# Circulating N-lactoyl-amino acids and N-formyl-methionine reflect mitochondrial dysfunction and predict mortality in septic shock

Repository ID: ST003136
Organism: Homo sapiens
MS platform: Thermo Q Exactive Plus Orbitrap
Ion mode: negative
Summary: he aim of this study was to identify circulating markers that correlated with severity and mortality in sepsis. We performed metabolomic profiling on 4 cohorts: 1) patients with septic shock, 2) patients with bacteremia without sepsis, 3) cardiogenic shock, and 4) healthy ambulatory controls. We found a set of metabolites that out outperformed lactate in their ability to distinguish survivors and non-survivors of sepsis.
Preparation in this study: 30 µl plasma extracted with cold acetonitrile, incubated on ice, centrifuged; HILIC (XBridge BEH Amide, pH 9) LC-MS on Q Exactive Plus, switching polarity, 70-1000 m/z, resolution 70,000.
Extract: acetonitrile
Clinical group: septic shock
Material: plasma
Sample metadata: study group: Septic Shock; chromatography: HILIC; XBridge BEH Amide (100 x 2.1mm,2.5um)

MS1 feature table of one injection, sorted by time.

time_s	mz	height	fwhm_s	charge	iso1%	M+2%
136	80.915	7.2e4	6	-	-	-
136	115.015	6.5e4	12	-	-	-
136	135.045	6.5e4	20	-	-	-
136	343.086	4.8e4	23	-	-	-
136	118.911	4.6e4	17	-	-	-
136	199.134	4.4e4	22	-	-	-
136	584.357	4.2e4	29	-	-	-
136	566.366	3.7e4	23	-	-	-
136	104.026	3.4e4	33	-	-	-
136	101.028	3.2e4	13	-	-	-
137	580.363	4.7e5	30	-	-	-
137	254.623	2.0e5	19	-	-	-
137	319.005	1.2e5	8	-	-	-
137	113.036	1.1e5	14	-	-	-
137	321.003	1.0e5	8	-	-	-
137	561.331	8.1e4	30	1	33	-
137	295.954	4.5e4	11	-	-	-
138	449.255	7.8e4	31	1	36	-
138	113.012	7.0e4	23	-	-	-
138	82.017	6.4e4	13	-	-	-
138	568.362	5.3e4	24	-	-	-
138	297.952	4.9e4	10	-	-	-
138	194.030	4.0e4	18	-	-	-
138	94.038	3.4e4	16	-	-	-
138	582.341	3.1e4	12	-	-	-
138	135.895	2.6e4	10	-	-	-
139	156.042	8.7e5	24	1	7	-
139	578.347	4.2e5	30	1	37	-
139	134.895	2.0e5	16	-	-	-
139	124.040	1.4e5	22	-	-	-
139	96.021	1.0e5	10	-	-	-
139	106.044	9.9e4	18	-	-	-
139	183.028	9.0e4	18	-	-	-
139	481.313	8.1e4	27	-	-	-
139	367.140	6.2e4	33	-	-	-
139	140.986	5.5e4	18	-	-	-
139	136.892	5.4e4	17	-	-	-
139	139.051	5.4e4	14	-	-	-
139	526.294	4.1e4	35	-	-	-
139	91.056	3.9e4	17	-	-	-
139	106.047	3.3e4	13	-	-	-
139	554.302	3.1e4	16	-	-	-
139	395.085	2.7e4	7	-	-	-
139	158.989	2.6e4	15	-	-	-
141	156.991	3.0e5	98	-	-	-
141	97.041	2.5e5	118	-	-	-
141	194.997	2.4e5	17	-	-	-
141	113.061	1.4e5	20	-	-	-
141	199.109	7.9e4	11	-	-	-
141	636.350	3.5e4	13	-	-	-
141	417.067	3.5e4	5	-	-	-
141	173.036	3.2e4	13	-	-	-
141	285.009	3.1e4	5	-	-	-
142	537.331	6.8e5	26	1	29	6
142	239.079	1.4e5	11	-	-	-
142	540.331	1.1e5	24	1	32	-
142	179.071	1.0e5	22	-	-	-
142	194.058	9.1e4	20	-	-	-
142	596.357	7.8e4	10	1	37	-
142	257.042	6.8e4	15	-	-	-
142	167.083	6.7e4	18	-	-	-
142	160.040	5.3e4	20	-	-	-
142	409.237	5.0e4	13	-	-	-
142	123.057	4.8e4	87	-	-	-
142	241.075	4.7e4	11	-	-	-
142	345.156	4.4e4	35	-	-	-
142	223.134	4.4e4	21	-	-	-
142	689.379	4.2e4	11	-	-	-
142	669.389	3.7e4	8	-	-	-
142	580.326	3.7e4	13	-	-	-
142	491.239	3.7e4	7	-	-	-
143	389.100	6.6e5	12	1	21	3
143	500.279	3.9e5	25	1	36	-
143	556.326	3.2e5	14	-	-	-
143	480.310	3.0e5	24	-	-	-
143	151.059	2.3e5	22	-	-	-
143	143.046	1.1e5	15	-	-	-
143	530.302	1.1e5	12	1	40	37
143	552.331	7.6e4	25	1	34	-
143	230.023	5.5e4	12	-	-	-
143	434.132	4.9e4	7	-	-	-
143	248.093	4.0e4	18	-	-	-
143	152.012	3.8e4	12	-	-	-
143	277.052	3.5e4	10	-	-	-
143	228.161	3.2e4	14	-	-	-
143	102.056	3.1e4	13	-	-	-
143	561.271	2.9e4	16	-	-	-
143	125.047	2.7e4	7	-	-	-
144	275.056	9.8e4	8	-	-	-
144	193.955	7.4e4	18	-	-	-
144	181.054	6.7e4	12	-	-	-
144	194.138	4.9e4	10	-	-	-
144	118.030	2.7e4	17	-	-	-
145	194.135	6.9e4	17	-	-	-
145	411.082	5.5e4	10	-	-	-
145	392.121	4.2e4	7	-	-	-
145	578.247	4.0e4	25	-	-	-
145	543.156	3.8e4	9	-	-	-
145	146.966	3.3e4	8	-	-	-
145	232.002	3.2e4	10	-	-	-
147	478.295	1.7e5	23	1	32	-
147	279.024	1.4e5	9	-	-	-
147	252.005	9.1e4	7	-	-	-
147	157.062	7.3e4	12	-	-	-
147	194.016	4.3e4	13	-	-	-
147	135.020	3.2e4	44	-	-	-
147	276.049	3.1e4	13	-	-	-
147	141.011	2.7e4	17	-	-	-
148	216.028	3.0e5	12	1	13	-
148	169.124	7.4e4	29	-	-	-
148	293.971	7.2e4	13	-	-	-
148	298.031	4.1e4	9	-	-	-
148	74.962	2.7e4	11	-	-	-
149	476.279	2.7e5	22	1	26	-
149	309.055	1.6e5	18	-	-	-
149	180.013	1.5e5	17	-	-	-
149	195.043	9.4e4	21	-	-	-
149	422.121	5.1e4	5	-	-	-
149	526.315	4.4e4	24	-	-	-
149	116.973	4.4e4	10	-	-	-
149	497.186	4.3e4	33	-	-	-
149	249.063	3.8e4	12	-	-	-
149	226.049	3.3e4	11	-	-	-
149	143.021	3.0e4	49	-	-	-
149	371.105	2.6e4	10	-	-	-
150	93.035	5.2e5	26	-	-	-
150	196.038	5.9e4	10	-	-	-
150	255.064	4.2e4	6	-	-	-
150	278.041	3.2e4	6	-	-	-
150	297.171	3.2e4	41	-	-	-
150	143.916	3.1e4	10	-	-	-
152	263.044	1.4e5	10	-	-	-
152	224.057	1.4e5	7	-	-	-
152	162.056	1.1e5	20	-	-	-
152	448.101	8.9e4	9	-	-	-
152	256.059	7.4e4	10	-	-	-
152	434.116	5.0e4	14	-	-	-
152	153.019	4.9e4	15	-	-	-
152	265.041	4.8e4	7	-	-	-
152	195.139	4.1e4	15	-	-	-
152	436.095	3.6e4	13	-	-	-
152	272.169	3.1e4	19	-	-	-
153	129.056	7.4e5	16	1	7	-
153	165.042	6.6e5	10	1	5	-
153	145.051	6.1e5	11	1	7	-
153	452.279	4.2e5	18	1	26	-
153	469.227	2.7e5	9	1	26	-
153	111.020	2.3e5	11	-	-	-
153	227.068	1.8e5	10	-	-	-
153	179.038	1.6e5	63	-	-	-
153	108.022	1.3e5	15	-	-	-
153	175.985	1.2e5	9	-	-	-
153	314.097	1.2e5	13	-	-	-
153	167.035	1.1e5	17	-	-	-
153	71.050	1.0e5	20	-	-	-
153	143.083	9.8e4	8	-	-	-
153	106.059	9.5e4	13	-	-	-
153	280.131	8.8e4	22	-	-	-
153	203.129	8.3e4	13	-	-	-
153	255.631	7.6e4	6	-	-	-
153	201.077	7.3e4	15	-	-	-
153	181.051	7.3e4	11	-	-	-
153	186.077	6.8e4	13	-	-	-
153	309.207	6.7e4	15	-	-	-
153	144.067	6.1e4	14	-	-	-
153	181.018	5.9e4	6	-	-	-
153	168.067	5.9e4	13	-	-	-
153	118.927	5.2e4	15	-	-	-
153	295.192	5.1e4	16	-	-	-
153	311.071	4.7e4	26	-	-	-
153	227.093	4.6e4	10	-	-	-
153	169.051	4.2e4	6	-	-	-
153	122.025	4.2e4	13	-	-	-
153	141.056	3.7e4	16	-	-	-
153	241.120	3.6e4	13	-	-	-
153	153.056	3.4e4	25	-	-	-
153	78.967	3.4e4	6	-	-	-
153	503.323	3.3e4	14	-	-	-
153	241.218	3.3e4	52	-	-	-
153	245.103	3.1e4	9	-	-	-
153	239.129	3.1e4	5	-	-	-
153	514.073	3.0e4	27	-	-	-
153	255.160	2.9e4	12	-	-	-
153	227.005	2.7e4	16	-	-	-
154	304.113	7.0e5	13	1	16	-
154	75.009	5.5e5	14	-	-	-
154	206.082	4.7e5	13	1	14	-
154	103.004	4.6e5	43	-	-	-
154	287.612	4.1e5	8	2	27	-
154	175.098	3.9e5	9	1	10	-
154	103.015	3.2e5	9	-	-	-
154	99.007	2.7e5	14	-	-	-
154	173.958	2.5e5	10	-	-	-
154	226.055	2.4e5	13	-	-	-
154	145.087	2.4e5	37	-	-	-
154	181.087	2.3e5	11	-	-	-
154	192.067	2.2e5	14	-	-	-
154	95.981	2.1e5	11	-	-	-
154	236.093	2.1e5	11	-	-	-
154	85.066	2.0e5	10	-	-	-
154	183.103	2.0e5	10	-	-	-
154	293.176	1.9e5	19	1	26	-
154	88.004	1.6e5	10	-	-	-
154	138.986	1.5e5	13	-	-	-
154	232.925	1.4e5	9	-	-	-
154	118.051	1.3e5	9	-	-	-
154	134.973	1.3e5	13	-	-	-
154	143.071	1.3e5	15	-	-	-
154	254.961	1.3e5	11	-	-	-
154	182.032	1.1e5	18	-	-	-
154	201.113	1.1e5	13	-	-	-
154	303.520	9.6e4	9	-	-	-
154	295.112	9.1e4	11	-	-	-
154	182.094	8.2e4	20	-	-	-
154	156.955	7.7e4	11	-	-	-
154	341.124	7.4e4	25	-	-	-
154	195.115	7.3e4	13	-	-	-
154	287.089	6.7e4	10	-	-	-
154	283.167	6.6e4	10	-	-	-
154	128.010	6.5e4	13	-	-	-
154	227.129	6.3e4	16	-	-	-
154	512.269	6.1e4	10	-	-	-
154	343.140	6.1e4	18	-	-	-
154	182.028	5.3e4	14	-	-	-
154	185.046	5.2e4	13	-	-	-
154	330.099	5.2e4	6	-	-	-
154	467.196	5.0e4	9	-	-	-
154	497.276	4.8e4	18	-	-	-
154	187.061	4.5e4	22	-	-	-
154	197.994	4.5e4	9	-	-	-
154	319.140	4.5e4	13	-	-	-
154	263.078	4.4e4	10	-	-	-
154	276.943	4.2e4	6	-	-	-
154	195.066	4.1e4	9	-	-	-
154	155.947	4.1e4	6	-	-	-
154	184.000	4.1e4	8	-	-	-
154	483.297	4.0e4	14	-	-	-
154	262.955	3.9e4	13	-	-	-
154	311.223	3.8e4	15	-	-	-
154	196.025	3.7e4	11	-	-	-
154	283.119	3.6e4	9	-	-	-
154	237.034	3.6e4	16	-	-	-
154	92.975	3.3e4	58	-	-	-
154	102.010	3.1e4	58	-	-	-
154	485.312	3.1e4	21	-	-	-
154	122.036	3.0e4	20	-	-	-
155	76.970	5.7e5	10	-	-	-
155	157.087	5.0e5	14	1	8	-
155	196.994	4.3e5	10	-	-	-
155	170.082	4.0e5	11	-	-	-
155	328.162	3.7e5	9	2	37	-
155	154.947	3.5e5	10	-	-	-
155	209.046	3.5e5	13	1	13	-
155	181.010	2.0e5	11	-	-	-
155	268.029	1.8e5	10	-	-	-
155	232.980	1.8e5	10	-	-	-
155	174.955	1.7e5	10	-	-	-
155	289.617	1.6e5	9	2	38	-
155	358.087	1.6e5	11	-	-	-
155	172.098	1.6e5	13	-	-	-
155	96.978	1.6e5	10	-	-	-
155	265.145	1.6e5	13	-	-	-
155	230.013	1.3e5	13	-	-	-
155	157.051	1.2e5	15	-	-	-
155	246.539	1.1e5	6	-	-	-
155	246.981	1.1e5	10	-	-	-
155	164.978	9.1e4	15	-	-	-
155	114.934	8.3e4	16	-	-	-
155	120.017	8.1e4	11	-	-	-
155	284.268	8.1e4	25	-	-	-
155	200.986	8.0e4	11	-	-	-
155	191.075	7.7e4	10	-	-	-
155	102.020	7.6e4	15	-	-	-
155	156.001	7.5e4	17	-	-	-
155	220.945	7.4e4	13	-	-	-
155	270.943	7.3e4	14	-	-	-
155	138.020	6.9e4	13	-	-	-
155	197.093	6.9e4	14	-	-	-
155	199.007	6.8e4	13	-	-	-
155	265.108	6.8e4	10	-	-	-
155	164.002	6.4e4	16	-	-	-
155	319.192	6.3e4	13	-	-	-
155	214.109	6.1e4	15	-	-	-
155	187.098	5.9e4	21	-	-	-
155	185.082	5.2e4	16	-	-	-
155	444.091	5.0e4	9	-	-	-
155	314.928	4.9e4	5	-	-	-
155	164.035	4.6e4	16	-	-	-
155	112.999	4.5e4	24	-	-	-
155	96.985	4.2e4	8	-	-	-
155	573.235	3.8e4	27	-	-	-
155	180.067	3.7e4	14	-	-	-
155	229.145	3.7e4	18	-	-	-
155	162.960	3.7e4	13	-	-	-
155	221.031	3.5e4	5	-	-	-
155	214.940	3.3e4	8	-	-	-
155	499.292	3.0e4	11	-	-	-
155	310.141	2.9e4	9	-	-	-
155	335.223	2.8e4	10	-	-	-
155	192.958	2.8e4	11	-	-	-
155	142.996	2.7e4	8	-	-	-
157	471.243	6.3e5	11	1	26	-
157	176.984	2.9e5	11	-	-	-
157	514.284	2.8e5	14	1	35	-
157	286.105	2.3e5	10	-	-	-
157	389.091	2.2e5	11	1	22	-
157	117.929	2.0e5	16	-	-	-
157	204.971	2.0e5	13	-	-	-
157	285.207	1.5e5	15	1	21	-
157	511.219	1.5e5	14	1	38	-
157	317.124	1.2e5	13	-	-	-
157	198.966	1.1e5	11	-	-	-
157	199.098	1.1e5	11	-	-	-
157	97.030	1.1e5	14	-	-	-
157	283.192	1.0e5	14	-	-	-
157	159.066	1.0e5	14	-	-	-
157	218.030	1.0e5	14	-	-	-
157	188.939	9.9e4	15	-	-	-
157	166.984	9.8e4	15	-	-	-
157	237.062	9.4e4	20	-	-	-
157	127.999	9.1e4	16	-	-	-
157	169.087	7.1e4	15	-	-	-
157	297.207	7.0e4	15	-	-	-
157	133.051	6.8e4	34	-	-	-
157	158.950	6.8e4	13	-	-	-
157	115.945	6.6e4	10	-	-	-
157	223.020	6.4e4	13	-	-	-
157	526.150	6.3e4	11	-	-	-
157	182.989	5.7e4	19	-	-	-
157	429.177	5.6e4	20	-	-	-
157	161.056	5.4e4	10	-	-	-
157	245.093	5.3e4	11	-	-	-
157	323.223	5.3e4	15	-	-	-
157	530.310	5.2e4	11	-	-	-
157	432.085	4.9e4	20	-	-	-
157	90.028	4.8e4	14	-	-	-
157	430.106	4.6e4	9	-	-	-
157	135.012	4.6e4	9	-	-	-
157	193.035	4.3e4	34	-	-	-
157	242.104	4.3e4	14	-	-	-
157	159.010	4.2e4	19	-	-	-
157	331.192	4.2e4	16	-	-	-
157	446.292	4.1e4	11	-	-	-
157	176.035	4.1e4	19	-	-	-
157	191.002	3.7e4	8	-	-	-
157	122.968	3.7e4	8	-	-	-
157	599.248	3.4e4	19	-	-	-
157	180.952	3.1e4	8	-	-	-
157	246.153	3.1e4	17	-	-	-
157	133.014	2.7e4	11	-	-	-
157	269.249	2.7e4	14	-	-	-
158	149.028	7.4e5	11	1	6	5
158	202.109	1.6e5	13	-	-	-
158	112.004	1.4e5	10	-	-	-
158	143.035	1.3e5	14	-	-	-
158	154.062	1.3e5	20	-	-	-
158	322.081	8.6e4	14	-	-	-
158	439.164	8.5e4	16	-	-	-
158	189.113	8.4e4	13	-	-	-
158	173.082	8.0e4	15	-	-	-
158	100.986	7.9e4	24	-	-	-
158	659.269	7.6e4	15	-	-	-
158	194.906	7.6e4	15	-	-	-
158	123.045	6.8e4	16	-	-	-
158	286.974	6.6e4	10	-	-	-
158	470.289	6.3e4	14	-	-	-
158	122.976	6.2e4	24	-	-	-
158	214.145	6.2e4	11	-	-	-
158	204.913	6.0e4	16	-	-	-
158	391.042	5.8e4	10	-	-	-
158	228.932	5.1e4	13	-	-	-
158	99.045	4.2e4	34	-	-	-
158	179.035	3.7e4	14	-	-	-
158	194.940	3.6e4	10	-	-	-
158	130.957	3.6e4	9	-	-	-
158	216.124	3.5e4	8	-	-	-
158	328.985	3.4e4	13	-	-	-
158	126.056	3.1e4	19	-	-	-
158	324.078	2.8e4	10	-	-	-
158	405.265	2.8e4	31	-	-	-
159	197.068	4.9e5	13	1	8	-
159	118.041	4.6e5	17	-	-	-
159	71.014	2.3e5	34	-	-	-
159	180.034	2.2e5	11	-	-	-
159	136.052	2.2e5	17	-	-	-
159	149.046	2.0e5	20	-	-	-
159	183.061	1.2e5	20	-	-	-
159	171.066	8.8e4	18	-	-	-
159	89.043	8.6e4	16	-	-	-
159	216.034	8.5e4	10	-	-	-
159	323.019	7.4e4	13	-	-	-
159	194.068	7.3e4	10	-	-	-
159	166.051	6.8e4	16	-	-	-
159	105.019	6.3e4	19	-	-	-
159	173.004	4.7e4	19	-	-	-
159	325.050	4.2e4	19	-	-	-
159	163.025	3.9e4	22	-	-	-
159	209.105	3.7e4	6	-	-	-
159	600.229	3.7e4	32	-	-	-
159	214.955	3.7e4	11	-	-	-
